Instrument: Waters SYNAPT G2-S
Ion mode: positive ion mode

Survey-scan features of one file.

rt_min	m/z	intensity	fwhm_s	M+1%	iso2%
4.20	145.041	1.1e3	25	-	-
4.20	523.251	1.0e3	24	-	-
4.34	189.091	3.2e3	20	-	-
4.34	229.154	1.1e3	17	-	-
4.34	170.095	8.9e2	53	-	-
4.34	204.086	8.8e2	40	-	-
4.34	281.136	5.8e2	45	-	-
4.40	118.065	4.5e3	17	-	-
4.40	231.138	3.4e3	29	-	-
4.40	135.081	3.3e3	20	-	-
4.40	199.076	1.9e3	25	-	-
4.40	147.117	1.8e3	17	-	-
4.40	121.102	1.4e3	29	-	-
4.40	132.081	1.1e3	25	-	-
4.40	181.122	7.5e2	40	-	-
4.40	109.102	7.2e2	62	-	-
4.40	207.138	6.2e2	32	-	-
4.40	203.144	6.2e2	17	-	-
4.48	301.161	3.8e3	20	-	-
4.48	129.070	3.2e3	29	-	-
4.48	261.079	3.2e3	12	-	-
4.48	507.081	2.9e3	20	-	-
4.48	195.137	2.5e3	20	-	-
4.48	233.153	2.0e3	29	-	-
4.48	115.039	1.7e3	20	-	-
4.48	526.085	1.4e3	49	-	-
4.48	147.038	1.2e3	25	-	-
4.48	427.155	6.2e2	29	-	-
4.54	291.031	3.9e3	25	-	-
4.54	281.076	3.1e3	20	-	-
4.54	253.142	2.8e3	29	-	-
4.54	422.064	2.5e3	17	-	-
4.54	292.037	2.1e3	37	-	-
4.54	217.044	1.7e3	20	-	-
4.54	307.114	1.7e3	28	-	-
4.54	223.073	1.5e3	17	-	-
4.54	293.031	1.3e3	20	-	-
4.54	138.034	1.3e3	16	-	-
4.54	404.054	9.8e2	32	-	-
4.60	235.132	4.0e3	24	-	-
4.60	193.121	3.8e3	20	-	-
4.60	797.251	3.1e3	20	-	-
4.60	291.119	2.8e3	23	-	-
4.60	147.080	1.4e3	15	-	-
4.60	189.127	8.3e2	62	-	-
4.60	193.086	6.2e2	23	-	-
4.60	152.072	6.0e2	65	-	-
4.68	223.169	2.5e3	35	-	-
4.68	445.147	2.3e3	32	-	-
4.68	223.096	8.3e2	37	-	-
4.68	182.058	5.0e2	63	-	-
4.68	833.285	5.0e2	33	-	-
4.68	451.154	3.9e2	40	-	-
4.74	479.119	1.2e3	28	-	-
4.74	261.131	5.2e2	32	-	-
4.82	171.149	1.4e3	20	-	-
4.82	237.935	4.9e2	40	-	-
4.87	537.229	3.2e3	21	-	-
4.87	486.231	4.9e2	45	-	-
4.87	356.033	3.9e2	32	-	-
4.95	203.107	4.5e3	25	-	-
4.95	265.143	4.1e3	16	-	-
4.95	209.117	3.0e3	15	-	-
4.95	253.142	2.7e3	15	-	-
4.95	113.964	2.5e3	110	-	-
4.95	455.188	2.2e3	15	-	-
4.95	149.060	1.7e3	20	-	-
4.95	199.022	1.5e3	53	-	-
4.95	437.135	1.3e3	28	-	-
4.95	397.145	1.2e3	28	-	-
4.95	126.972	9.7e2	109	-	-
4.95	371.164	7.7e2	25	-	-
4.95	218.928	6.4e2	65	-	-
4.95	471.186	6.0e2	20	-	-
4.95	130.967	6.0e2	69	-	-
4.95	191.940	4.6e2	65	-	-
4.95	201.956	4.3e2	69	-	-
4.95	275.091	4.1e2	25	-	-
5.01	501.099	4.1e3	28	16	-
5.01	297.167	4.0e3	16	-	-
5.01	479.152	3.6e3	25	-	-
5.01	195.912	2.3e3	53	-	-
5.01	493.102	1.9e3	12	-	-
5.01	417.237	1.8e3	20	-	-
5.01	190.934	1.7e3	36	-	-
5.01	140.068	1.7e3	49	-	-
5.01	427.157	1.6e3	12	-	-
5.01	125.986	1.2e3	78	-	-
5.01	112.956	9.2e2	63	-	-
5.01	203.143	8.7e2	16	-	-
5.01	141.959	8.6e2	81	-	-
5.01	136.931	8.1e2	56	-	-
5.01	117.935	7.5e2	76	-	-
5.01	236.939	6.8e2	49	-	-
5.01	231.101	6.1e2	82	-	-
5.01	221.118	6.0e2	35	-	-
5.01	208.944	5.7e2	60	-	-
5.01	167.917	5.2e2	61	-	-
5.01	245.894	5.0e2	36	-	-
5.01	469.201	4.8e2	28	-	-
